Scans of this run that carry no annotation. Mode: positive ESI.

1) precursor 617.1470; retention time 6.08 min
Vs > 50 %: m/z 184.1595, 396.7928, 425.7027, 545.4355, 608.9490
S 15–50 %: m/z 114.0904, 340.2694, 390.3289, 411.0042, 488.3846, 529.0552, 552.4203, 584.3121, 589.2689

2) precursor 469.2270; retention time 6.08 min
Vs > 50 %: m/z 114.0923, 190.1595, 226.1446
S 15–50 %: m/z 178.0532, 210.1459, 213.1887, 237.2021, 283.1497, 320.7456, 323.7668, 326.3031, 380.3008, 396.2181, 407.2415

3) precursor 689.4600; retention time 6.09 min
Vs > 50 %: m/z 133.0868, 210.1168, 407.8198, 488.1965, 559.3511, 585.7336, 619.2172
S 15–50 %: m/z 89.0609, 189.1040, 425.1484, 548.6714, 552.9792, 651.3085

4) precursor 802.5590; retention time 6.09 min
Vs > 50 %: m/z 802.5613
W ≤ 4 %: m/z 548.1631, 684.1307, 793.0889

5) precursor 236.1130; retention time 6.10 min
Vs > 50 %: m/z 221.1189
S 15–50 %: m/z 221.1307
M 4–15 %: m/z 145.0885, 180.1009, 181.0962, 196.1091, 220.1141, 222.1252, 222.1416
W ≤ 4 %: m/z 145.0582, 182.0801, 204.0846, 206.1001, 209.1194

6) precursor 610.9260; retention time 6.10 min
Vs > 50 %: m/z 114.0928, 228.1611, 538.4125, 545.4083, 610.9189
S 15–50 %: m/z 210.1498, 341.2434, 416.3230, 453.8451, 472.8627, 538.9104, 601.9291, 601.9484, 602.4337

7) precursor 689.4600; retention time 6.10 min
Vs > 50 %: m/z 375.1487, 553.7058, 606.6477, 613.2548, 614.6871, 666.0659

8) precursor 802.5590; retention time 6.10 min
Vs > 50 %: m/z 802.5627
W ≤ 4 %: m/z 630.9680, 737.2681, 784.2502, 794.6488

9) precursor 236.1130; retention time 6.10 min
Vs > 50 %: m/z 221.1203
S 15–50 %: m/z 220.1124
M 4–15 %: m/z 91.0615, 149.0158, 149.0341, 205.0910, 208.1107, 220.1211, 222.1186, 222.1308
W ≤ 4 %: m/z 109.1001, 121.0212, 167.0733, 234.1190

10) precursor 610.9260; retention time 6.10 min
Vs > 50 %: m/z 538.4060, 538.9107
S 15–50 %: m/z 114.1000, 210.1523, 228.1573, 228.1671, 341.2513, 416.3293, 481.8668, 482.3683, 538.4218, 601.9506, 602.4298, 602.4519

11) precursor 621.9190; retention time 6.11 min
Vs > 50 %: m/z 549.4023, 549.9027
S 15–50 %: m/z 114.0937, 228.1606, 249.1804, 436.3073, 464.8326, 492.8593, 493.3556, 493.8719, 555.9040, 612.9232, 612.9429, 613.4288

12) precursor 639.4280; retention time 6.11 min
Vs > 50 %: m/z 299.1996, 492.9707, 499.8525, 525.0628, 535.6369, 540.1401, 603.2516, 610.8654, 617.4189, 622.1321, 622.1652, 631.8080, 633.1313
S 15–50 %: m/z 323.7354

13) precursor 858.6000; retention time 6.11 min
Vs > 50 %: m/z 858.5997
W ≤ 4 %: m/z 441.7347, 565.5044, 651.4778, 674.8565, 778.8035, 782.5724, 801.0626, 801.1877, 825.0823, 825.4165, 851.2649

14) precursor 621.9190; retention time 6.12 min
Vs > 50 %: m/z 492.8633, 621.9249
S 15–50 %: m/z 114.0923, 228.1601, 493.3495, 493.8553, 549.3975, 549.9053, 556.3907, 612.9428, 613.4302
M 4–15 %: m/z 210.1583, 436.3166, 613.9231

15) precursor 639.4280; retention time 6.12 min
Vs > 50 %: m/z 348.1046, 348.1414, 461.3599, 502.5756, 531.9451, 551.3549, 627.7855, 631.4716
S 15–50 %: m/z 274.1808, 292.7042, 381.7985, 435.0443, 461.0818, 510.8633

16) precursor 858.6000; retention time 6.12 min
Vs > 50 %: m/z 858.6009
W ≤ 4 %: m/z 535.6575, 623.4608, 729.0383, 732.7026, 802.7310, 829.2586, 849.5578

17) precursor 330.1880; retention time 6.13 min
Vs > 50 %: m/z 248.1393
M 4–15 %: m/z 151.0472, 151.0558, 166.0596, 231.1115, 231.1227, 249.1421, 249.1562
W ≤ 4 %: m/z 152.1054, 166.0692, 233.1231, 233.1346, 247.1333, 313.1859

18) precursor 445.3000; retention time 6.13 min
Vs > 50 %: m/z 114.0909
S 15–50 %: m/z 114.0990, 196.1678, 196.1772, 209.1643, 228.1563, 228.1692, 251.0950, 265.2323, 266.2133, 326.2841, 381.3069, 437.8510, 439.3665

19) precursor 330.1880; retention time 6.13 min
Vs > 50 %: m/z 248.1398
S 15–50 %: m/z 151.0503
M 4–15 %: m/z 134.0964, 166.0586, 166.0714, 231.1163, 231.1252, 233.1315, 249.1426, 313.1924
W ≤ 4 %: m/z 152.0485, 152.1060, 162.0952, 233.1424

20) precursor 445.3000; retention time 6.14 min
Vs > 50 %: m/z 114.0933
S 15–50 %: m/z 113.1167, 209.1680, 228.1694, 267.7284
M 4–15 %: m/z 100.1137, 115.0940, 182.1540, 196.1691, 196.1807, 210.1518, 323.2329, 325.2846, 326.2740

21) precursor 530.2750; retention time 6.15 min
Vs > 50 %: m/z 114.0911, 228.1573, 229.1448, 243.1547, 308.1441, 347.2697, 398.7740, 400.0594, 440.3389, 499.7628
S 15–50 %: m/z 226.1988, 346.1743, 378.0588

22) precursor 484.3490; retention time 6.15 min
Vs > 50 %: m/z 266.2121, 283.2351
S 15–50 %: m/z 166.1224, 265.2279, 284.2269
M 4–15 %: m/z 138.1368, 181.0766, 267.2146, 267.2287, 283.2525, 284.2400, 301.2631, 448.3492, 466.3572

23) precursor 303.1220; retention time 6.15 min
Vs > 50 %: m/z 221.0746
S 15–50 %: m/z 189.0240, 206.0514
M 4–15 %: m/z 191.0427, 207.0563, 222.0761, 273.1027, 288.1290
W ≤ 4 %: m/z 190.0277, 192.0457, 255.1473, 255.1584, 273.1175

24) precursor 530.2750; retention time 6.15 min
Vs > 50 %: m/z 114.0911, 268.2219, 295.2012, 318.7438, 372.7689, 411.1828, 420.0486, 432.1318, 449.1524, 460.8262, 465.7529, 471.1749, 491.2471, 513.0860

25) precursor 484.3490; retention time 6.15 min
Vs > 50 %: m/z 266.2127, 283.2379
S 15–50 %: m/z 166.1192, 166.1248, 265.2233, 265.2526, 266.2242, 267.2108, 284.2224, 284.2335, 294.1785, 300.2675, 301.2440, 466.3705

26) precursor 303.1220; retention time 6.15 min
Vs > 50 %: m/z 221.0749
S 15–50 %: m/z 189.0248, 206.0518
M 4–15 %: m/z 97.0886, 190.0291, 222.0781, 273.1052, 288.1266, 288.1379
W ≤ 4 %: m/z 255.1522

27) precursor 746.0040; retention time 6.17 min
Vs > 50 %: m/z 746.0114
W ≤ 4 %: m/z 165.1354, 181.0698, 366.1675, 563.3516, 600.1558, 613.3267, 658.7179, 729.3083

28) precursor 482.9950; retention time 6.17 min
Vs > 50 %: m/z 114.0941
S 15–50 %: m/z 100.1120, 100.1189, 209.1659, 210.1512, 213.2030, 266.2113, 268.2173, 276.7250, 324.7618, 333.2719, 415.8340, 435.3440, 443.8422

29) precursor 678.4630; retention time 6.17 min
Vs > 50 %: m/z 492.8484, 606.4435, 669.4673, 669.9784
S 15–50 %: m/z 182.1686, 506.8843, 549.8956, 550.4122, 557.9111, 605.9444, 606.9350, 614.4365, 660.4597, 670.4597

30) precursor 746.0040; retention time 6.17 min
Vs > 50 %: m/z 746.0108
W ≤ 4 %: m/z 671.2056, 716.9492, 729.3549, 733.3134

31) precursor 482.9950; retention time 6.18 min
Vs > 50 %: m/z 114.0925
S 15–50 %: m/z 100.1137, 114.0985, 115.0963, 210.1474, 213.1954, 228.1591, 266.2167, 268.2168, 268.7232, 361.3136, 397.2767, 418.3445, 439.3620

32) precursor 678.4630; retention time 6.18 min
Vs > 50 %: m/z 478.0488, 606.4427, 612.9290, 669.4721, 669.9682, 670.0051
S 15–50 %: m/z 500.3488, 521.3763, 522.3824, 549.3883, 577.9139, 593.7369, 603.4219, 670.4800

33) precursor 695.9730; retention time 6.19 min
Vs > 50 %: m/z 494.7821, 589.3881, 674.5361, 690.4340, 691.6179
S 15–50 %: m/z 331.1519, 497.4928, 510.3997, 519.2754, 541.3762, 577.1312, 584.1936, 679.1826, 679.2448

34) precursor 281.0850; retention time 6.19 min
Vs > 50 %: m/z 111.1042, 119.0875, 172.1175
S 15–50 %: m/z 113.0990, 123.1158, 154.0831, 156.0168, 168.1440, 170.8771, 182.0532, 203.0565, 204.0637, 222.0716, 240.0860

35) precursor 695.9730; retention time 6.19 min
Vs > 50 %: m/z 237.1566, 329.1476, 403.0898, 424.3267, 469.1152, 517.1779, 562.4084, 566.4184, 617.9614, 631.9625, 636.2368, 647.3047, 674.5030, 680.8733

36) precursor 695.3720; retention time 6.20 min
Vs > 50 %: m/z 647.1209

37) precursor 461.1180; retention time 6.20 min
Vs > 50 %: m/z 265.1077
S 15–50 %: m/z 207.0654, 247.0586
M 4–15 %: m/z 266.1055
W ≤ 4 %: m/z 149.0223, 189.0497, 189.0583, 207.0796, 215.0945, 266.1189, 287.0866, 385.9446, 403.1039

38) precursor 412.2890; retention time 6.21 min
Vs > 50 %: m/z 114.0939
S 15–50 %: m/z 196.1703, 266.2204, 397.3015
M 4–15 %: m/z 68.0574, 97.1045, 166.1257, 245.1175, 266.2063, 279.2101, 283.1149, 329.1351, 367.1732, 385.0497

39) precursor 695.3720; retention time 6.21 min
Vs > 50 %: m/z 391.1027, 509.2340, 616.9167
S 15–50 %: m/z 177.1173, 210.1505, 426.1656, 536.1947, 574.1231, 587.6185, 594.7139, 612.9645, 628.7993, 649.1259, 669.8727

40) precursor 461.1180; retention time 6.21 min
Vs > 50 %: m/z 265.1070
S 15–50 %: m/z 207.0660, 247.0597
M 4–15 %: m/z 149.0237, 189.0560, 266.1148
W ≤ 4 %: m/z 114.0923, 215.0961, 237.0701, 237.0823, 287.0883, 443.0854

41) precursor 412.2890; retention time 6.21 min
Vs > 50 %: m/z 114.0964
S 15–50 %: m/z 114.0881, 380.3070, 395.1581
M 4–15 %: m/z 115.0767, 196.1758, 241.0607, 246.2096, 250.1062, 266.2115, 280.0456, 340.2625, 382.3050, 396.3347

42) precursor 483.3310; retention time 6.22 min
Vs > 50 %: m/z 114.0899, 114.0981
S 15–50 %: m/z 166.1254, 196.1844, 210.1484, 223.1479, 296.2566, 310.9391, 323.2332, 324.7548, 324.7676, 381.2933, 439.3849, 474.8908

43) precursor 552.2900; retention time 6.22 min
Vs > 50 %: m/z 133.0819, 244.1449, 249.1726, 348.0509, 388.7234, 389.1085, 409.3186, 411.2294, 425.1982, 446.7259, 463.3328, 470.1016, 473.8057, 535.3611

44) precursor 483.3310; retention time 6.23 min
Vs > 50 %: m/z 114.0912
S 15–50 %: m/z 100.1139, 114.0996, 182.1590, 209.1689, 210.1474, 212.1731, 213.1965, 225.2043, 268.0941, 268.2303, 322.2502, 359.7891, 435.3366

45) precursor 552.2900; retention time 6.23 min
Vs > 50 %: m/z 114.0934, 268.2197, 333.2736, 448.2463, 512.3043
S 15–50 %: m/z 128.1121, 229.2051, 237.2085, 267.0599, 322.1993, 344.0840, 397.3164, 414.2599, 505.8410

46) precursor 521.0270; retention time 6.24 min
Vs > 50 %: m/z 114.0945, 228.1577, 268.2157, 273.9037, 326.2802, 485.1031, 504.3951
S 15–50 %: m/z 114.0863, 210.1528, 228.1825, 268.7178, 352.8021, 416.3264, 440.3845

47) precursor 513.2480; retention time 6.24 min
Vs > 50 %: m/z 365.2094, 373.1274, 390.1515, 468.1667, 474.3956
S 15–50 %: m/z 95.0933, 114.0892, 114.0948, 117.0521, 195.0740, 256.0642, 313.2118, 412.0996, 472.3229

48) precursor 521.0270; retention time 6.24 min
Vs > 50 %: m/z 114.0929
S 15–50 %: m/z 196.1704, 228.1677, 266.2054, 273.2171, 275.7159, 276.7294, 322.2502, 415.8273, 441.3702, 500.7997
M 4–15 %: m/z 210.1454, 437.2840, 472.3592

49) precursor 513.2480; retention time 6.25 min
Vs > 50 %: m/z 114.0909, 220.0518, 351.3283, 360.2553, 374.1200, 383.0413, 423.9899, 446.3279, 474.9107
S 15–50 %: m/z 111.0842, 245.1039, 268.7131, 462.3437, 477.1089

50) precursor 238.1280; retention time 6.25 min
Vs > 50 %: m/z 180.0818
S 15–50 %: m/z 223.1361
M 4–15 %: m/z 181.0800, 181.0916, 182.0948, 194.1003, 195.1051, 222.1303, 223.1453, 224.1491

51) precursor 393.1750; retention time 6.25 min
Vs > 50 %: m/z 262.1073
M 4–15 %: m/z 216.1023, 263.1117

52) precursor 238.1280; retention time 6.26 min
Vs > 50 %: m/z 180.0828
S 15–50 %: m/z 181.0845, 222.1281, 223.1320, 223.1485
M 4–15 %: m/z 194.0951, 195.0987, 195.1129, 196.1142

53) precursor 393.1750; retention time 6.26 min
Vs > 50 %: m/z 262.1074
M 4–15 %: m/z 216.1017, 263.1123

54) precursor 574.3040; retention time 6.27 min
Vs > 50 %: m/z 380.2443
S 15–50 %: m/z 183.1028, 268.2144, 273.1979, 326.2100, 379.1816, 434.8162, 440.2352, 494.3341, 500.3851, 509.4244, 553.7693, 564.8137, 566.4103

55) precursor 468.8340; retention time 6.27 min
Vs > 50 %: m/z 114.0919, 397.3015
S 15–50 %: m/z 196.1703, 196.1806, 213.1900, 296.2417, 379.3023
M 4–15 %: m/z 265.2311, 266.2132, 268.2148, 279.2053, 304.7626, 397.3239, 398.3248

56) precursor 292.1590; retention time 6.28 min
Vs > 50 %: m/z 91.0566, 95.0576, 146.0180, 177.0454, 184.0440, 192.0268, 202.9686, 275.1106, 277.0956
S 15–50 %: m/z 107.0515, 123.0521, 129.0646, 195.0688, 256.0179

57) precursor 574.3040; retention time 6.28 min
Vs > 50 %: m/z 380.2359
S 15–50 %: m/z 264.1348, 347.2664, 358.0737, 359.2870, 361.3124, 369.1738, 375.0842, 397.3076, 420.8184, 491.3984, 497.3154, 503.3267, 566.6091

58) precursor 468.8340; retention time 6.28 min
Vs > 50 %: m/z 114.0926
S 15–50 %: m/z 100.1182, 196.1718, 228.1627, 266.2105, 279.2149, 296.2453, 296.7635, 397.3083
M 4–15 %: m/z 166.1186, 240.2102, 265.2313, 339.1773, 378.3139

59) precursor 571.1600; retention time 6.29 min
Vs > 50 %: m/z 295.1128, 295.1244
S 15–50 %: m/z 207.0684, 288.7067, 317.1013, 365.1222, 393.2199, 395.9694, 437.2448, 481.2609, 493.1842, 505.8921, 523.0459, 535.3097

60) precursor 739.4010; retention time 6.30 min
Vs > 50 %: m/z 739.4083
W ≤ 4 %: m/z 346.1313, 359.2888, 509.2443, 549.6687, 593.6606, 617.9836, 666.1624, 672.3608, 686.6082, 717.8004, 718.5564, 731.4539, 732.0380

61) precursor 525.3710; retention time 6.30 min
Vs > 50 %: m/z 114.0933
S 15–50 %: m/z 89.0612, 100.1109, 268.2142, 282.2639, 304.7608, 341.2366, 352.7938, 361.3065, 361.7958, 368.7979, 396.3281, 397.3073, 510.4042

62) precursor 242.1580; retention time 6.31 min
Vs > 50 %: m/z 199.1359, 213.1527
S 15–50 %: m/z 171.1002, 184.1175, 185.1201, 198.1292, 200.1451, 212.1405, 226.1602, 227.1650
M 4–15 %: m/z 157.0920, 172.1186, 212.1500, 215.0343

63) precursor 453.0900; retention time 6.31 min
Vs > 50 %: m/z 305.1028
S 15–50 %: m/z 149.0216, 207.0674, 247.0605, 265.1034, 265.1169
M 4–15 %: m/z 149.0349, 189.0549, 207.0748, 247.0724, 266.1092, 306.0966, 393.1691, 417.3165

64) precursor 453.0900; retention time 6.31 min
Vs > 50 %: m/z 305.1024
S 15–50 %: m/z 149.0240, 207.0606, 207.0693, 247.0671, 265.1062
M 4–15 %: m/z 114.0925, 149.0353, 247.0538, 278.7114, 287.0980, 288.1028, 419.7329, 435.0947

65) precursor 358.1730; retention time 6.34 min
Vs > 50 %: m/z 121.0293, 135.0833, 213.0944
S 15–50 %: m/z 165.0570, 173.0953, 215.1078, 217.0843, 230.1214, 231.1075, 241.0928, 259.0969, 288.1382
M 4–15 %: m/z 217.1016, 241.0796

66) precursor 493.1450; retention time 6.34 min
Vs > 50 %: m/z 265.1077
M 4–15 %: m/z 149.0236, 207.0672, 229.0696, 266.1147
W ≤ 4 %: m/z 189.0619, 266.1012, 435.1287, 476.1461

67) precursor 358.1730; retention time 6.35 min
Vs > 50 %: m/z 121.0293, 213.0932
S 15–50 %: m/z 135.0798, 135.0871, 165.0550, 173.0965, 187.1118, 215.1051, 241.0857, 259.0983
M 4–15 %: m/z 123.0424, 165.0644, 187.1221, 217.0862

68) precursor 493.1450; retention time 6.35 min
Vs > 50 %: m/z 265.1076
M 4–15 %: m/z 207.0663, 229.0694, 266.1127
W ≤ 4 %: m/z 149.0252, 189.0574, 269.0977, 352.9975

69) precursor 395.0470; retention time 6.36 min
Vs > 50 %: m/z 149.0230, 207.0675
S 15–50 %: m/z 171.0049, 229.0478
M 4–15 %: m/z 84.0963, 114.1010, 150.0278, 172.0103, 185.0579, 230.0453, 279.0670, 297.1664, 313.1934, 359.2205

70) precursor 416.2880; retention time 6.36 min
Vs > 50 %: m/z 201.1658, 229.0472
S 15–50 %: m/z 100.1118, 134.0988, 171.0056, 219.1160, 229.0583, 271.2175
M 4–15 %: m/z 91.0585, 131.0867, 143.0793, 149.0217, 359.1153, 362.1601

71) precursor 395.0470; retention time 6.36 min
Vs > 50 %: m/z 149.0218
S 15–50 %: m/z 149.0307, 171.0059, 207.0661, 229.0486
M 4–15 %: m/z 150.0308, 165.8756, 186.0645, 207.0751, 229.0617, 255.0457, 336.1583, 351.1924, 378.1871

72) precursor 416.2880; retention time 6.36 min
Vs > 50 %: m/z 100.1130, 134.0985, 171.0042, 201.1674, 229.0415, 229.0534
S 15–50 %: m/z 114.0900, 143.0786, 149.0264, 171.0154, 219.1127, 249.1288, 251.0323, 271.1989

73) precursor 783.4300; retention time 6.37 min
Vs > 50 %: m/z 783.4364
W ≤ 4 %: m/z 207.0659, 411.0369, 417.3366, 486.0608, 554.1129, 559.0521, 577.0699, 597.0732, 597.0988, 597.6027, 598.1842, 742.8947, 777.1914

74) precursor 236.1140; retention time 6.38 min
Vs > 50 %: m/z 221.1208
M 4–15 %: m/z 153.0316, 165.0794, 206.1002, 220.1136, 222.1218, 234.1320
W ≤ 4 %: m/z 154.0314, 154.0408

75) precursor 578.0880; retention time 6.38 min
Vs > 50 %: m/z 149.0238, 207.0648
S 15–50 %: m/z 184.0894, 353.0063, 355.0860, 411.0360, 411.0514
M 4–15 %: m/z 177.1196, 208.0676, 210.1546, 255.1611, 378.1532, 428.1460, 556.8581

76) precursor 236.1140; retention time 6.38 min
Vs > 50 %: m/z 221.1197
S 15–50 %: m/z 220.1114
M 4–15 %: m/z 190.0701, 206.0932, 206.1037, 222.1269

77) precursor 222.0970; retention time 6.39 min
Vs > 50 %: m/z 207.1043
S 15–50 %: m/z 206.0973, 208.1103
M 4–15 %: m/z 165.0739, 166.0747, 192.0841, 206.1063, 220.1107

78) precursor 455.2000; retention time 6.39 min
Vs > 50 %: m/z 211.0954, 267.1233
M 4–15 %: m/z 114.0917, 114.0980, 171.1009, 212.0961, 212.1049, 245.1400, 268.1244
W ≤ 4 %: m/z 125.1061, 126.0965, 245.1282, 285.1330, 323.2675

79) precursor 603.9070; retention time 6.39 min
Vs > 50 %: m/z 196.1767, 436.3224, 442.2384, 493.3537, 535.1801, 596.5995
S 15–50 %: m/z 210.1757, 217.0563, 332.8016, 334.2602, 440.2650, 536.3167, 548.3760, 586.3211

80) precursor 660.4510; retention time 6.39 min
Vs > 50 %: m/z 423.8579, 522.4034, 554.4305, 651.9524, 652.4089, 653.4669

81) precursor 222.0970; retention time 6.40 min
Vs > 50 %: m/z 207.1053
S 15–50 %: m/z 206.0961
M 4–15 %: m/z 122.0280, 165.0705, 166.0784, 190.0685, 191.0755, 192.0821, 208.1122, 208.1231
W ≤ 4 %: m/z 95.0861

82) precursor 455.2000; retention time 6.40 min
Vs > 50 %: m/z 211.0948, 267.1225
S 15–50 %: m/z 245.1394
M 4–15 %: m/z 125.0974, 171.1006, 268.1298
W ≤ 4 %: m/z 114.0934, 171.1112, 193.0789, 211.1218, 212.0999, 245.1518, 280.9051, 313.2356

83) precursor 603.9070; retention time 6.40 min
Vs > 50 %: m/z 267.0825, 358.2051, 467.6965, 497.9053, 503.6617, 508.4257, 586.3549, 587.3820, 590.1833
S 15–50 %: m/z 89.0625, 133.0874, 500.8878, 532.3159, 569.2737

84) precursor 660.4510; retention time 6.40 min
Vs > 50 %: m/z 99.0518, 511.1283, 541.3328, 641.7271, 642.3234
S 15–50 %: m/z 446.3966, 541.1624, 582.8316, 638.4289

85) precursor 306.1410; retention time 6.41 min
Vs > 50 %: m/z 148.0410, 230.1199
S 15–50 %: m/z 133.0301
M 4–15 %: m/z 120.0425, 133.0218, 134.0349, 166.0551, 231.1233
W ≤ 4 %: m/z 92.0493, 114.0956, 149.0284, 149.0426, 274.0889, 299.1547

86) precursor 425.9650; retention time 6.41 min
Vs > 50 %: m/z 114.0928
S 15–50 %: m/z 175.0581, 196.1691, 213.1967, 316.1497
M 4–15 %: m/z 96.0817, 145.0540, 146.0664, 175.0675, 209.1678, 283.2344, 336.0795, 344.2254, 379.3355

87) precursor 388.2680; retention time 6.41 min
Vs > 50 %: m/z 114.0915
S 15–50 %: m/z 166.1279, 196.1729, 213.1962, 214.1917, 220.1863, 234.1509, 284.0794, 325.2703, 379.2940
M 4–15 %: m/z 205.1342, 247.1771, 262.0858, 296.7492

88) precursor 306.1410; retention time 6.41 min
Vs > 50 %: m/z 148.0407
S 15–50 %: m/z 230.1202
M 4–15 %: m/z 83.0962, 114.0930, 120.0470, 133.0272, 133.0359, 149.0226, 149.0451, 231.1259
W ≤ 4 %: m/z 92.0500, 200.9797, 225.0658, 271.8604

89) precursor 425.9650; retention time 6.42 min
Vs > 50 %: m/z 114.0904
S 15–50 %: m/z 114.0983, 138.1269, 144.0459, 164.1552, 175.0634, 268.2185, 316.1449, 326.2794, 352.8045
M 4–15 %: m/z 86.0611, 166.1248, 196.1704, 213.1972

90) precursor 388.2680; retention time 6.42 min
Vs > 50 %: m/z 114.0927
S 15–50 %: m/z 138.1386, 155.1359, 196.1713
M 4–15 %: m/z 100.1149, 114.1017, 166.1209, 262.1859, 282.2494, 289.2352, 296.1796, 370.1777, 378.3093, 378.3300

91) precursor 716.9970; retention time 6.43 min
Vs > 50 %: m/z 717.0075
W ≤ 4 %: m/z 90.0643, 99.0489, 244.1413, 301.1673, 311.2351, 454.6946, 505.7750, 508.8284, 519.2862, 559.1088, 653.5937, 670.9650, 696.1088

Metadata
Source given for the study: cover crops
Preparation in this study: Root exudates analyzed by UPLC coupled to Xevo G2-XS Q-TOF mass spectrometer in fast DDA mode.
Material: root exudate
Project: CoverCrop RootExudates LCMS/MS DDA
